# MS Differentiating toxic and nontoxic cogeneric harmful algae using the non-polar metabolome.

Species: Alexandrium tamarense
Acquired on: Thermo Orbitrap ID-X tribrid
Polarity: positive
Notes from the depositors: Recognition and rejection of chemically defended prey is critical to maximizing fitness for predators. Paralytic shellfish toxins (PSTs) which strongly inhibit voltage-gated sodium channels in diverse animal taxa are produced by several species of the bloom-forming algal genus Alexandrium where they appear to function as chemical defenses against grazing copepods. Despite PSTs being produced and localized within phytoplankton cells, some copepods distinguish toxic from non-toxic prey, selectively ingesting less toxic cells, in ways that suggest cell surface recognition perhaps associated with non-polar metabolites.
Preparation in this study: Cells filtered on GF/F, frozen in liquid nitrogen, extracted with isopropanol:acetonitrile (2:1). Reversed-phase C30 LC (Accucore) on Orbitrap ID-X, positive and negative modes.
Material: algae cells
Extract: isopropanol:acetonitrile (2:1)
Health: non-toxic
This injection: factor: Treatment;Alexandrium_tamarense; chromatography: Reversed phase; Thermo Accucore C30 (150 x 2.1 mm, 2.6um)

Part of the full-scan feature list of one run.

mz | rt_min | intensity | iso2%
589.567 | 5.47 | 4.7e5 | -
1356.034 | 5.48 | 7.5e5 | 51
970.771 | 5.49 | 8.5e5 | -
750.559 | 5.49 | 6.4e5 | -
539.587 | 5.49 | 4.9e5 | -
705.486 | 5.49 | 4.4e5 | -
676.672 | 5.49 | 4.3e5 | -
994.627 | 5.49 | 4.2e5 | -
690.687 | 5.49 | 3.6e5 | -
838.634 | 5.50 | 2.8e6 | 17
886.677 | 5.50 | 1.1e6 | 25
956.755 | 5.50 | 1.1e6 | 30
889.511 | 5.50 | 9.3e5 | 11
914.708 | 5.50 | 6.3e5 | 16
1012.724 | 5.50 | 5.7e5 | -
764.574 | 5.50 | 4.3e5 | -
1096.818 | 5.50 | 3.6e5 | 34
1082.802 | 5.51 | 5.6e5 | 21
815.559 | 5.52 | 2.5e6 | 19
638.514 | 5.52 | 2.1e6 | 8
197.081 | 5.52 | 3.8e5 | -
615.438 | 5.53 | 1.7e6 | 10
478.389 | 5.53 | 1.6e6 | -
416.373 | 5.54 | 4.8e5 | -
478.498 | 5.55 | 6.9e5 | -
492.405 | 5.57 | 7.0e5 | -
733.609 | 5.57 | 4.3e5 | -
436.342 | 5.59 | 1.6e6 | -
413.266 | 5.59 | 8.7e5 | -
864.714 | 5.59 | 4.3e5 | 20
563.465 | 5.61 | 2.2e6 | 6
1103.940 | 5.61 | 1.8e6 | 30
583.633 | 5.61 | 6.8e5 | -
528.499 | 5.61 | 4.0e5 | -
558.509 | 5.62 | 7.2e5 | -
1471.155 | 5.63 | 6.0e5 | 44
569.617 | 5.64 | 1.7e6 | -
998.667 | 5.64 | 8.4e5 | -
931.180 | 5.64 | 4.7e5 | -
1129.956 | 5.65 | 8.2e5 | 32
1816.387 | 5.66 | 9.6e5 | 66
1497.171 | 5.67 | 1.1e6 | 58
173.448 | 5.67 | 6.0e5 | -
906.682 | 5.67 | 4.6e5 | -
695.569 | 5.67 | 4.5e5 | -
1069.982 | 5.67 | 4.2e5 | -
570.620 | 5.67 | 3.8e5 | -
900.960 | 5.67 | 3.7e5 | -
549.488 | 5.68 | 8.7e5 | -
1326.866 | 5.68 | 3.9e5 | -
589.480 | 5.69 | 3.6e6 | -
1155.971 | 5.69 | 2.3e6 | 30
583.633 | 5.69 | 1.5e6 | -
832.606 | 5.69 | 1.0e6 | -
673.588 | 5.69 | 1.0e6 | -
503.491 | 5.69 | 5.4e5 | -
1042.792 | 5.69 | 5.1e5 | -
1094.729 | 5.69 | 3.7e5 | -
800.604 | 5.69 | 6.5e5 | -
962.011 | 5.69 | 6.1e5 | -
879.600 | 5.69 | 5.9e5 | -
925.569 | 5.69 | 5.1e5 | 51
718.646 | 5.69 | 4.3e5 | -
507.525 | 5.70 | 1.4e6 | 8
526.567 | 5.70 | 9.1e5 | -
738.603 | 5.70 | 8.0e5 | -
871.787 | 5.70 | 4.0e5 | -
554.598 | 5.70 | 3.9e5 | -
173.449 | 5.70 | 3.7e5 | -
608.645 | 5.70 | 3.7e5 | -
715.527 | 5.71 | 1.9e6 | 14
921.537 | 5.71 | 7.4e5 | -
974.539 | 5.71 | 6.4e5 | -
665.533 | 5.71 | 5.9e5 | -
594.630 | 5.71 | 4.9e5 | -
1526.075 | 5.71 | 4.3e5 | -
639.496 | 5.71 | 4.2e5 | -
634.541 | 5.72 | 1.6e6 | 9
665.512 | 5.72 | 1.4e6 | 15
1072.817 | 5.72 | 1.2e6 | 32
928.724 | 5.72 | 4.5e5 | -
993.679 | 5.72 | 4.3e5 | -
688.588 | 5.72 | 4.3e5 | -
988.724 | 5.73 | 2.3e6 | 23
1058.802 | 5.73 | 2.0e6 | 24
733.609 | 5.73 | 1.7e6 | 15
937.625 | 5.73 | 1.4e6 | -
936.622 | 5.73 | 1.3e6 | -
1420.050 | 5.73 | 1.3e6 | 55
1016.755 | 5.73 | 1.1e6 | 29
950.636 | 5.73 | 9.6e5 | 30
755.591 | 5.73 | 9.4e5 | -
1847.238 | 5.73 | 7.9e5 | -
778.667 | 5.73 | 5.8e5 | -
820.714 | 5.73 | 5.4e5 | -
871.498 | 5.73 | 4.0e5 | -
852.517 | 5.73 | 3.8e5 | -
950.687 | 5.74 | 4.0e5 | -
1528.021 | 5.74 | 3.9e5 | 75
1789.060 | 5.76 | 5.3e5 | 41
1030.521 | 5.76 | 3.7e5 | -
766.577 | 5.77 | 2.2e6 | 16
1965.193 | 5.77 | 9.0e5 | -
1900.071 | 5.78 | 1.0e6 | -
1979.209 | 5.78 | 4.9e5 | -
964.531 | 5.78 | 4.4e5 | -
584.561 | 5.78 | 4.2e5 | -
1846.063 | 5.79 | 7.8e5 | -
1029.518 | 5.79 | 5.1e5 | -
1054.684 | 5.79 | 4.8e5 | -
686.572 | 5.80 | 6.6e5 | 16
1122.833 | 5.80 | 2.4e6 | 32
1043.678 | 5.80 | 4.8e5 | -
1108.818 | 5.81 | 3.5e6 | 30
1066.771 | 5.81 | 2.1e6 | 27
548.540 | 5.81 | 1.0e6 | -
1043.695 | 5.81 | 6.4e5 | 32
588.533 | 5.82 | 6.9e5 | -
812.619 | 5.82 | 4.0e5 | -
806.591 | 5.83 | 7.7e5 | -
653.656 | 5.83 | 4.8e5 | -
644.561 | 5.84 | 3.7e5 | -
758.222 | 5.85 | 2.7e6 | 38
610.577 | 5.85 | 5.2e5 | -
1029.662 | 5.85 | 4.1e5 | -
523.472 | 5.86 | 7.6e5 | -
1554.037 | 5.86 | 4.3e5 | 57
540.499 | 5.86 | 4.0e5 | -
1012.637 | 5.86 | 3.9e5 | -
984.606 | 5.87 | 2.0e6 | 18
568.530 | 5.87 | 8.7e5 | -
1208.003 | 5.87 | 7.9e5 | 25
763.759 | 5.87 | 5.9e5 | 18
615.496 | 5.88 | 2.6e6 | 9
575.503 | 5.88 | 4.8e5 | -
507.525 | 5.88 | 4.2e5 | -
974.539 | 5.89 | 1.3e6 | 16
479.392 | 5.90 | 6.8e5 | -
636.556 | 5.93 | 5.4e5 | 10
416.373 | 5.95 | 5.0e5 | -
762.603 | 5.97 | 6.8e5 | 16
865.512 | 5.97 | 3.9e5 | 18
958.771 | 5.99 | 2.2e6 | 21
972.786 | 5.99 | 1.5e6 | 22
916.724 | 5.99 | 1.1e6 | 16
888.693 | 5.99 | 1.0e6 | 22
893.648 | 5.99 | 6.5e5 | 19
917.579 | 6.03 | 5.7e5 | 21
973.566 | 6.04 | 2.0e6 | 24
1038.689 | 6.04 | 1.0e6 | 32
951.584 | 6.05 | 2.0e6 | 21
891.527 | 6.05 | 1.2e6 | 24
1052.705 | 6.05 | 6.3e5 | 31
1084.839 | 6.05 | 5.2e5 | 28
950.577 | 6.05 | 4.0e5 | -
1022.802 | 6.07 | 2.7e6 | 25
938.708 | 6.07 | 2.3e6 | 14
966.739 | 6.08 | 1.8e6 | 21
943.663 | 6.08 | 1.0e6 | 24
982.771 | 6.08 | 3.8e5 | 17
413.266 | 6.09 | 8.6e5 | -
1166.754 | 6.10 | 4.0e5 | 30
651.532 | 6.12 | 4.0e5 | 12
610.541 | 6.13 | 4.1e5 | -
674.608 | 6.13 | 4.0e5 | 13
590.548 | 6.14 | 2.3e6 | 7
655.671 | 6.14 | 1.1e6 | 9
646.577 | 6.14 | 6.1e5 | 12
669.687 | 6.14 | 6.1e5 | 11
613.624 | 6.14 | 4.8e5 | -
709.586 | 6.15 | 5.7e5 | -
661.588 | 6.15 | 4.2e5 | -
732.662 | 6.15 | 4.1e5 | -
774.709 | 6.16 | 5.2e5 | 23
687.604 | 6.17 | 1.2e6 | 13
766.577 | 6.17 | 4.5e5 | -
1475.081 | 6.17 | 4.3e5 | 55
666.687 | 6.18 | 1.9e6 | 12
652.672 | 6.18 | 1.7e6 | 10
1057.549 | 6.18 | 4.4e5 | -
989.561 | 6.19 | 3.4e6 | 22
907.522 | 6.19 | 3.2e6 | 16
1934.151 | 6.19 | 2.3e6 | -
891.527 | 6.19 | 2.2e6 | 18
610.625 | 6.19 | 8.2e5 | 9
1071.701 | 6.19 | 7.5e5 | 12
820.607 | 6.19 | 6.9e5 | 16
1083.718 | 6.19 | 5.3e5 | -
1082.716 | 6.19 | 4.7e5 | -
1041.672 | 6.19 | 4.1e5 | -
636.556 | 6.20 | 5.5e5 | -
950.687 | 6.20 | 4.3e5 | -
882.551 | 6.22 | 6.1e5 | 23
1116.771 | 6.22 | 4.6e5 | -
760.609 | 6.22 | 3.9e5 | -
830.687 | 6.23 | 6.9e5 | 22
594.546 | 6.23 | 5.2e5 | -
566.514 | 6.23 | 4.6e5 | -
844.703 | 6.23 | 4.5e5 | -
952.724 | 6.23 | 3.7e5 | -
837.517 | 6.25 | 1.1e6 | 19
936.771 | 6.25 | 4.3e5 | 19
1060.818 | 6.28 | 8.7e5 | 27
990.739 | 6.28 | 6.4e5 | 18
1074.833 | 6.28 | 5.7e5 | 25
1654.137 | 6.28 | 4.8e5 | 49
1018.771 | 6.28 | 4.4e5 | 26
959.494 | 6.31 | 3.3e6 | 39
925.488 | 6.31 | 1.5e6 | 41
1030.603 | 6.31 | 9.2e5 | 36
1045.622 | 6.31 | 3.9e5 | 30
1044.619 | 6.31 | 3.6e5 | -
880.703 | 6.32 | 7.0e5 | -
965.481 | 6.32 | 6.8e5 | 37
894.718 | 6.32 | 4.2e5 | 21
691.527 | 6.33 | 1.4e6 | 13
984.786 | 6.33 | 1.4e6 | 19
838.677 | 6.33 | 1.1e6 | 18
914.708 | 6.33 | 8.7e5 | -
998.802 | 6.33 | 7.9e5 | 27
866.708 | 6.33 | 7.8e5 | 20
942.739 | 6.33 | 5.9e5 | 18
810.625 | 6.33 | 5.7e5 | 18
1012.637 | 6.33 | 4.3e5 | 20
908.755 | 6.34 | 1.9e6 | 20
644.561 | 6.34 | 1.5e6 | 12
922.771 | 6.34 | 1.2e6 | 19
649.517 | 6.34 | 5.9e5 | 10
714.603 | 6.34 | 5.6e5 | 16
843.632 | 6.34 | 3.8e5 | -
677.656 | 6.35 | 6.4e5 | -
590.551 | 6.35 | 6.2e5 | -
635.609 | 6.36 | 4.9e5 | -
938.708 | 6.36 | 4.4e5 | 18
900.729 | 6.36 | 4.0e5 | 18
691.671 | 6.36 | 4.0e5 | -
966.739 | 6.36 | 3.7e5 | -
1008.786 | 6.37 | 6.1e5 | -
1454.929 | 6.37 | 4.5e5 | 50
1022.802 | 6.37 | 4.2e5 | 27
567.619 | 6.37 | 4.0e5 | -
1136.849 | 6.37 | 3.7e5 | 35
480.514 | 6.38 | 1.7e6 | 6
1554.107 | 6.38 | 1.4e6 | 53
660.556 | 6.38 | 4.4e5 | -
1166.787 | 6.40 | 2.3e6 | 32
883.585 | 6.40 | 2.3e6 | 21
948.708 | 6.40 | 1.4e6 | 20
866.630 | 6.40 | 1.1e6 | 22
962.724 | 6.40 | 8.1e5 | -
905.641 | 6.40 | 5.3e5 | -
1090.755 | 6.40 | 3.9e5 | -
970.581 | 6.41 | 3.0e6 | 11
966.572 | 6.41 | 2.3e6 | -
989.561 | 6.41 | 1.9e6 | 27
1070.823 | 6.41 | 1.3e6 | 27
907.522 | 6.41 | 1.3e6 | 21
1071.701 | 6.41 | 4.8e5 | -
892.745 | 6.41 | 4.7e5 | -
850.656 | 6.41 | 3.9e5 | -
1092.738 | 6.42 | 1.8e6 | 17
952.703 | 6.42 | 7.0e5 | -
506.530 | 6.42 | 5.2e5 | -
1060.818 | 6.42 | 3.9e5 | -
675.604 | 6.44 | 8.8e5 | 11
762.709 | 6.44 | 4.2e5 | -
788.724 | 6.45 | 1.4e6 | 13
832.241 | 6.45 | 1.2e6 | 44
854.630 | 6.45 | 1.1e6 | 24
1380.913 | 6.45 | 8.8e5 | 52
800.604 | 6.45 | 6.0e5 | -
802.740 | 6.45 | 5.6e5 | -
697.586 | 6.45 | 5.0e5 | -
872.698 | 6.45 | 4.8e5 | 17
1006.749 | 6.45 | 3.9e5 | -
701.619 | 6.46 | 3.0e6 | 12
591.496 | 6.46 | 3.0e6 | 7
723.601 | 6.46 | 2.3e6 | 10
1160.003 | 6.46 | 2.3e6 | 32
586.541 | 6.46 | 1.9e6 | 6
436.342 | 6.46 | 1.5e6 | -
746.677 | 6.46 | 1.1e6 | 17
1280.882 | 6.46 | 7.6e5 | 32
960.786 | 6.46 | 7.3e5 | 21
1094.753 | 6.46 | 6.9e5 | 31
551.503 | 6.46 | 4.8e5 | -
918.739 | 6.46 | 3.7e5 | -
1474.953 | 6.47 | 7.1e5 | 53
1147.909 | 6.47 | 6.7e5 | 30
659.483 | 6.47 | 3.7e5 | -
1186.018 | 6.48 | 2.9e6 | 30
1066.755 | 6.48 | 1.1e6 | 28
890.708 | 6.48 | 8.8e5 | 16
1181.063 | 6.48 | 4.8e5 | -
974.802 | 6.48 | 4.7e5 | -
1142.953 | 6.48 | 4.4e5 | -
916.724 | 6.49 | 1.2e6 | -
577.519 | 6.49 | 1.2e6 | 12
1207.078 | 6.49 | 5.6e5 | -
313.274 | 6.49 | 4.8e5 | -
849.662 | 6.49 | 4.4e5 | -
899.818 | 6.49 | 4.2e5 | -
640.588 | 6.49 | 3.8e5 | -
1104.063 | 6.49 | 3.7e5 | -
610.661 | 6.50 | 3.4e6 | 10
1212.034 | 6.50 | 3.0e6 | 34
743.559 | 6.50 | 2.8e6 | 15
766.635 | 6.50 | 1.2e6 | 14
986.802 | 6.50 | 8.5e5 | -
922.714 | 6.50 | 8.2e5 | -
554.598 | 6.50 | 5.4e5 | -
1001.821 | 6.50 | 4.6e5 | -
940.723 | 6.50 | 4.2e5 | -
944.755 | 6.50 | 4.1e5 | 44
1338.081 | 6.50 | 3.8e5 | 51
685.499 | 6.51 | 5.5e5 | -
531.522 | 6.51 | 3.6e5 | -
638.572 | 6.52 | 6.0e5 | -
535.556 | 6.52 | 8.0e5 | -
636.677 | 6.52 | 4.7e5 | -
1304.881 | 6.52 | 4.7e5 | 28
693.564 | 6.52 | 3.9e5 | -
896.649 | 6.52 | 3.7e5 | -
895.621 | 6.53 | 2.8e6 | 27
764.619 | 6.53 | 2.7e6 | 12
622.661 | 6.53 | 6.9e5 | -
861.658 | 6.53 | 5.6e5 | -
902.687 | 6.53 | 5.6e5 | -
923.717 | 6.53 | 5.4e5 | -
884.734 | 6.53 | 5.3e5 | -
903.563 | 6.53 | 4.5e5 | -
881.627 | 6.53 | 4.4e5 | -
769.574 | 6.53 | 3.9e5 | -
918.698 | 6.54 | 2.1e6 | 19
856.703 | 6.54 | 1.3e6 | 18
662.572 | 6.54 | 9.1e5 | -
848.719 | 6.54 | 5.1e5 | -
1458.085 | 6.55 | 4.2e5 | -
791.790 | 6.56 | 7.6e5 | -
1144.769 | 6.56 | 6.3e5 | -
1369.383 | 6.56 | 4.1e5 | 64
973.509 | 6.56 | 3.8e5 | -
879.600 | 6.57 | 1.1e6 | -
1121.726 | 6.57 | 8.9e5 | 31
898.713 | 6.57 | 8.7e5 | -
936.707 | 6.57 | 4.3e5 | -
1004.734 | 6.57 | 3.8e5 | -
964.739 | 6.58 | 3.3e6 | -
892.645 | 6.58 | 2.4e6 | 17
868.645 | 6.58 | 1.6e6 | 20
907.656 | 6.58 | 1.5e6 | -
826.713 | 6.58 | 9.2e5 | -
458.420 | 6.58 | 5.0e5 | -
922.692 | 6.58 | 4.2e5 | -
766.577 | 6.58 | 4.1e5 | -
478.389 | 6.59 | 3.2e6 | -
852.671 | 6.59 | 9.7e5 | -
911.589 | 6.59 | 5.8e5 | -
698.608 | 6.59 | 4.8e5 | -
1034.802 | 6.59 | 4.3e5 | -
934.749 | 6.59 | 4.3e5 | -
920.676 | 6.59 | 3.7e5 | -
998.694 | 6.59 | 3.6e5 | -
804.614 | 6.60 | 1.8e6 | 15
1142.786 | 6.60 | 1.0e6 | -
1016.740 | 6.60 | 8.6e5 | 20
1090.755 | 6.60 | 6.9e5 | -
911.673 | 6.60 | 5.7e5 | -
901.574 | 6.60 | 5.0e5 | -
1000.817 | 6.61 | 3.2e6 | 20
944.755 | 6.61 | 1.5e6 | 11
921.679 | 6.61 | 1.2e6 | 26
857.649 | 6.61 | 6.4e5 | -
764.574 | 6.61 | 6.1e5 | -
751.562 | 6.61 | 4.2e5 | -
492.405 | 6.62 | 1.5e6 | -
748.567 | 6.62 | 1.2e6 | 15
568.530 | 6.63 | 1.4e6 | 11
638.608 | 6.63 | 1.0e6 | -
413.266 | 6.63 | 8.6e5 | -
573.485 | 6.63 | 6.7e5 | -
652.624 | 6.63 | 5.5e5 | -
551.503 | 6.63 | 1.5e6 | -
971.695 | 6.63 | 1.5e6 | 23
928.760 | 6.63 | 1.1e6 | -
596.561 | 6.63 | 7.6e5 | -
807.593 | 6.63 | 4.5e5 | -
994.771 | 6.64 | 1.8e6 | 28
1196.927 | 6.64 | 7.9e5 | -
1147.909 | 6.64 | 4.3e5 | -
992.755 | 6.65 | 1.7e6 | 15
886.713 | 6.65 | 1.5e6 | 20
1369.821 | 6.65 | 1.4e6 | 46
1386.848 | 6.65 | 1.3e6 | 38
1062.833 | 6.65 | 9.5e5 | 29
688.609 | 6.65 | 8.2e5 | 35
1076.849 | 6.65 | 7.0e5 | 23
1168.802 | 6.65 | 6.6e5 | 32
883.642 | 6.65 | 5.7e5 | -
1254.866 | 6.65 | 4.5e5 | -
